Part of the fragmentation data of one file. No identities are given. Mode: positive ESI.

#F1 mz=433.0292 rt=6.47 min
Product m/z|Int.
391.001|0.17
389.998|1.00
389.003|0.21
388.076|0.09
388.000|0.87
326.020|0.12
325.013|0.99
324.010|0.16
323.015|1.00
322.007|0.08
296.978|0.08
295.974|0.77
294.980|0.12
293.976|0.79
281.990|0.06
280.987|0.63
279.992|0.10
278.989|0.73

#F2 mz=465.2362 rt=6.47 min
Product m/z|Int.
446.222|0.08
391.162|0.10
390.160|0.71
389.157|0.21
388.154|0.05
272.118|0.17
271.115|0.20
270.112|0.10
121.055|0.08
120.052|0.63
119.049|1.00

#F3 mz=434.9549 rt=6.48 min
Product m/z|Int.
246.006|0.19
244.999|1.00
244.004|0.10
243.001|0.06
190.963|0.35
164.083|0.05

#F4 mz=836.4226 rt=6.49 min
Product m/z|Int.
811.418|0.14
810.415|0.53
809.412|1.00
750.393|0.10
749.391|0.21
541.290|0.04
540.286|0.12
224.128|0.05

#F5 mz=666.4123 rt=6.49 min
Product m/z|Int.
599.353|0.05
598.350|0.11
449.249|0.26
448.245|0.94
381.186|0.05
380.183|0.27
220.178|0.16
219.174|1.00

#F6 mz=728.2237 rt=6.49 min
Product m/z|Int.
343.089|0.17
342.087|0.80
248.081|0.15
96.016|0.05
95.012|1.00

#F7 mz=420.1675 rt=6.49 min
Product m/z|Int.
389.196|0.11
341.266|0.36
340.160|0.11
339.157|1.00
330.133|0.08
319.117|0.08
316.127|0.09
315.122|0.50
297.240|0.45
291.122|0.08
251.129|0.15
200.862|0.05
171.138|0.29
142.938|0.06
107.967|0.11
105.033|0.09

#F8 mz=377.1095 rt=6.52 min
Product m/z|Int.
282.052|0.07
281.066|0.14
280.057|1.00

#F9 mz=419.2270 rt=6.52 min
Product m/z|Int.
391.196|0.27
390.193|1.00
373.185|0.25
372.182|0.93
330.171|0.76
318.171|0.42

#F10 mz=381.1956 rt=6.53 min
Product m/z|Int.
341.154|0.04
340.160|0.20
339.157|1.00
264.121|0.06
263.117|0.36
220.112|0.05
142.938|0.28

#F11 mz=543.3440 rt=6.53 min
Product m/z|Int.
489.286|0.04
488.284|0.29
487.281|1.00
432.221|0.12
431.218|0.52
375.156|0.09
337.177|0.16
281.114|0.16
238.108|0.07

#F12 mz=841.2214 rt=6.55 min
Product m/z|Int.
182.046|0.08
181.043|1.00

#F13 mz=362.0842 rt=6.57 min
Product m/z|Int.
217.031|0.10
201.036|0.04
181.076|0.06
171.080|0.06
161.047|0.04
160.039|0.06
146.052|0.06
145.052|0.59
144.044|1.00
89.060|0.05

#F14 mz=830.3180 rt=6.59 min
Product m/z|Int.
812.305|0.06
569.254|0.10
568.250|0.26
465.192|0.26
464.188|0.97
449.197|0.17
448.193|0.62
224.115|0.14
223.111|1.00
205.142|0.06
205.101|0.04
204.138|0.45
203.130|0.04
114.090|0.06

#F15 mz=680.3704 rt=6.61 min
Product m/z|Int.
463.206|0.31
462.203|1.00
219.174|0.22

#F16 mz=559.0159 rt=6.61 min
Product m/z|Int.
218.024|0.09
217.027|0.13
216.024|0.71
213.110|0.08
212.107|0.23
168.089|0.35
167.085|1.00

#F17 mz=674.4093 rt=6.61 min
Product m/z|Int.
503.367|0.09
502.363|0.28
485.356|0.33
484.353|1.00

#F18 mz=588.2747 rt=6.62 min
Product m/z|Int.
549.150|0.09
548.155|0.07
547.152|0.23
545.215|0.20
544.220|0.19
543.217|0.55
323.060|0.26
322.067|0.16
321.063|1.00

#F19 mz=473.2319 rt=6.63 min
Product m/z|Int.
471.235|1.00
275.159|0.34
274.155|0.73
246.124|0.04

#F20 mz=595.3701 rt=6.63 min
Product m/z|Int.
523.284|0.05
522.281|0.15
497.305|0.19
496.302|0.63
424.216|0.05
423.213|0.23
398.236|0.23
397.234|1.00

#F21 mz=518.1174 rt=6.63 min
Product m/z|Int.
516.205|0.16
516.172|0.37
501.189|0.68
500.179|0.29
499.174|0.57
498.166|0.10
490.084|0.12
489.078|0.38
473.860|0.15
460.852|0.48
376.190|0.10
347.963|0.40
346.956|0.14
263.106|0.11
263.070|0.12
244.932|0.17
221.059|0.19
201.090|0.20
158.963|0.34
107.966|0.38
99.104|0.11
98.095|1.00

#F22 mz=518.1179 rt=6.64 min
Product m/z|Int.
516.202|0.45
516.170|0.33
502.193|0.13
501.189|1.00
500.179|0.42
499.174|0.79
489.078|0.38
471.179|0.13
460.852|0.39
365.104|0.13
347.964|0.38
346.956|0.15
263.107|0.11
263.070|0.15
244.932|0.18
221.059|0.14
201.090|0.21
178.227|0.17
158.964|0.56
107.966|0.48
99.101|0.09
98.096|0.89

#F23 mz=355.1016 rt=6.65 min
Product m/z|Int.
339.089|0.11
337.091|0.12
285.042|0.60
284.047|0.09
283.044|0.67
242.999|0.15
240.997|0.18
228.976|0.13
226.981|0.15
184.942|0.82
183.950|0.08
182.944|1.00

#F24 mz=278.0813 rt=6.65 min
Product m/z|Int.
243.112|0.17
242.107|0.26
241.101|0.16
201.032|0.11
200.034|0.05
166.073|0.47
165.070|1.00

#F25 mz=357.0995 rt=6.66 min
Product m/z|Int.
339.089|0.11
286.045|0.08
285.042|0.64
284.047|0.06
242.995|0.18
228.982|0.15
185.945|0.07
184.942|1.00
183.947|0.07
182.944|0.09

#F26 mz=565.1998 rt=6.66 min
Product m/z|Int.
522.144|0.09
521.145|0.33
520.142|1.00
488.116|0.07
457.093|0.09
456.089|0.27
388.100|0.08
283.062|0.15
282.058|0.87
105.033|0.29

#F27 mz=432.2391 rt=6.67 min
Product m/z|Int.
416.208|0.10
404.208|0.05
404.172|0.07
393.086|0.09
391.195|0.05
390.192|0.13
387.164|0.13
386.161|0.52
377.091|0.04
345.153|0.11
344.150|0.59
332.150|0.14
316.147|0.19
304.137|0.05
303.140|0.41
216.092|0.04
203.080|0.06
158.964|1.00

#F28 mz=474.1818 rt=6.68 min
Product m/z|Int.
268.015|0.04
258.012|0.47
257.018|0.09
256.015|1.00
220.177|0.09
219.174|0.79

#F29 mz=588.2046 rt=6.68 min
Product m/z|Int.
317.101|0.05
300.095|0.17
299.101|0.99
298.107|0.56
291.124|0.13
290.121|1.00
132.089|0.07
131.085|0.71

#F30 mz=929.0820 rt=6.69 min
Product m/z|Int.
477.038|0.19
476.035|1.00

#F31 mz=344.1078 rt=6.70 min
Product m/z|Int.
316.113|0.16
288.118|0.08
238.103|0.05
199.075|0.13
198.075|1.00
197.076|0.38
180.081|0.20
123.025|0.07
120.044|0.21

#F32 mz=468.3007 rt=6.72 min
Product m/z|Int.
251.138|0.17
250.134|1.00
220.178|0.15
219.174|0.95

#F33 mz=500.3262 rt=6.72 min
Product m/z|Int.
283.163|0.17
282.159|1.00
220.177|0.12
219.174|0.82
212.107|0.06

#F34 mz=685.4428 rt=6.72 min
Product m/z|Int.
645.297|0.04
644.294|0.23
643.291|0.40
423.221|0.25
422.218|1.00
389.196|0.05
251.129|0.05
219.174|0.07

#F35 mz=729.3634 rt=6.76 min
Product m/z|Int.
674.303|0.05
673.300|0.12
536.282|0.06
535.282|0.34
534.278|1.00
533.271|0.17
520.288|0.07
519.287|0.34
518.283|1.00
517.276|0.18
509.180|0.11
493.185|0.11
479.220|0.05
478.216|0.15
463.225|0.05
462.221|0.16
437.123|0.04
374.190|0.04
299.109|0.06

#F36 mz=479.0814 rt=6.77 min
Product m/z|Int.
436.023|0.05
435.026|0.24
434.023|1.00
433.031|0.14
389.997|0.11
325.012|0.05

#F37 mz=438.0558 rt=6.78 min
Product m/z|Int.
369.976|0.04
368.972|0.31
367.978|0.05
366.975|0.05
356.972|0.12
275.984|0.08
100.108|0.05
99.101|0.31
98.096|1.00

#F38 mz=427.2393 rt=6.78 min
Product m/z|Int.
424.652|0.07
386.183|0.24
385.179|1.00
359.027|0.07
313.136|0.06
231.150|0.18
213.140|0.40
106.935|0.07
96.922|0.10

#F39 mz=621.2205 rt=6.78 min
Product m/z|Int.
566.250|0.10
565.247|0.31
510.188|0.28
509.184|1.00
454.125|0.04
453.122|0.18
433.153|0.05
336.180|0.06
335.176|0.29
279.114|0.22
271.205|0.19
223.051|0.09
215.143|0.08

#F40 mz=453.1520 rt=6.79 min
Product m/z|Int.
290.089|0.17
289.085|1.00
288.092|0.09
287.089|0.06
219.121|0.05
218.117|0.19
176.070|0.13
98.096|0.04

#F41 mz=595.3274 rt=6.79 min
Product m/z|Int.
378.163|0.19
377.160|0.79
360.153|0.23
359.150|1.00
219.174|0.23

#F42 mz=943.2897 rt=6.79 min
Product m/z|Int.
484.142|0.27
483.139|1.00

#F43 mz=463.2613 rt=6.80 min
Product m/z|Int.
257.094|0.15
246.097|0.10
245.094|1.00
219.174|0.09

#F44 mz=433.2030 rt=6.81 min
Product m/z|Int.
424.197|0.05
423.697|0.11
377.090|0.09
344.158|0.20
343.154|1.00
317.139|0.17
244.997|0.04
158.964|0.11
91.054|0.07

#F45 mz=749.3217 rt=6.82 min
Product m/z|Int.
533.152|0.42
532.158|0.29
531.155|1.00
219.174|0.34

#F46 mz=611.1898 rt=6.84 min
Product m/z|Int.
606.771|0.17
597.172|0.14
596.217|0.06
596.169|1.00
595.167|0.15
535.156|0.12
534.151|0.39
533.143|0.24
424.842|0.05
385.927|0.07
356.071|0.05
355.070|0.28
339.157|0.06
165.975|0.06
158.964|0.12
152.923|0.17
144.927|0.06
102.993|0.06
86.044|0.06

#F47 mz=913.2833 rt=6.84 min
Product m/z|Int.
403.080|0.14
402.086|0.16
401.083|1.00
383.072|0.11

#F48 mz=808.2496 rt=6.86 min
Product m/z|Int.
740.178|0.07
739.177|0.33
738.178|1.00
737.175|0.13
593.100|0.14
592.098|0.52

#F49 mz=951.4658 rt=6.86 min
Product m/z|Int.
617.322|0.05
569.286|0.10
524.264|0.06
523.252|0.11
522.249|0.35
514.244|0.04
507.257|0.09
506.254|0.25
485.236|0.11
484.233|0.39
469.242|0.28
468.238|1.00
451.231|0.05
450.228|0.17
438.228|0.15
428.207|0.08
413.215|0.15
412.212|0.64
384.189|0.04
383.186|0.16
381.170|0.04
317.139|0.04

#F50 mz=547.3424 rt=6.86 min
Product m/z|Int.
330.178|0.22
329.175|1.00
220.180|0.07
219.174|0.43

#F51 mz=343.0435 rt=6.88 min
Product m/z|Int.
161.034|0.07
160.034|1.00
159.038|0.23
158.037|0.97

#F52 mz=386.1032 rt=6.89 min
Product m/z|Int.
341.045|0.06
160.034|0.20
159.037|0.06
158.037|1.00

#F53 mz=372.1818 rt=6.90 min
Product m/z|Int.
305.122|0.16
304.119|1.00

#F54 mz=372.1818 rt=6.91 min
Product m/z|Int.
305.122|0.16
304.119|1.00
283.263|0.06

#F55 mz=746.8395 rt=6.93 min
Product m/z|Int.
621.933|0.07
620.936|0.29
619.932|1.00
498.899|0.05
494.032|0.14
493.030|0.50
480.920|0.16
479.917|0.93
467.912|0.08
466.909|0.51
452.894|0.06

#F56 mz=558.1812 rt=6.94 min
Product m/z|Int.
530.175|0.12
529.173|0.32
513.149|0.05
512.146|0.10
363.089|0.24
362.085|1.00
361.092|0.09
168.089|0.15
167.086|0.63

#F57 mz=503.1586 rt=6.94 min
Product m/z|Int.
350.125|0.09
349.122|0.15
320.086|0.04
182.054|0.19
181.059|0.06
180.055|0.11
179.118|0.14
178.109|0.05
177.100|0.09
154.031|0.12
153.028|1.00
152.034|0.27
151.031|0.63
149.081|0.04
148.085|0.10
132.081|0.09

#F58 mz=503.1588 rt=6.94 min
Product m/z|Int.
350.125|0.10
349.122|0.17
320.088|0.05
182.054|0.18
181.059|0.06
180.057|0.12
179.118|0.14
178.110|0.06
177.104|0.09
154.031|0.09
153.028|1.00
152.034|0.29
151.031|0.68
148.083|0.09
132.081|0.09

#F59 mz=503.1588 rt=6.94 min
Product m/z|Int.
350.125|0.09
349.122|0.16
320.088|0.05
182.055|0.19
181.061|0.06
180.058|0.12
179.118|0.15
178.110|0.06
177.102|0.09
154.031|0.10
153.028|1.00
152.034|0.29
151.033|0.67
148.084|0.10
132.081|0.09

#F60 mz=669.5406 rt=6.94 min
Product m/z|Int.
365.215|0.06
364.211|0.30
253.080|0.30
252.086|1.00
209.080|0.04
181.045|0.05

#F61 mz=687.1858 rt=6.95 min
Product m/z|Int.
356.090|0.22
355.087|1.00

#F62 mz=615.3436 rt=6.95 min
Product m/z|Int.
398.180|0.15
397.177|0.44
380.169|0.34
379.166|1.00
219.174|0.18

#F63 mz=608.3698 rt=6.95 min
Product m/z|Int.
391.205|0.24
390.203|1.00
372.192|0.09
220.177|0.05
219.174|0.34
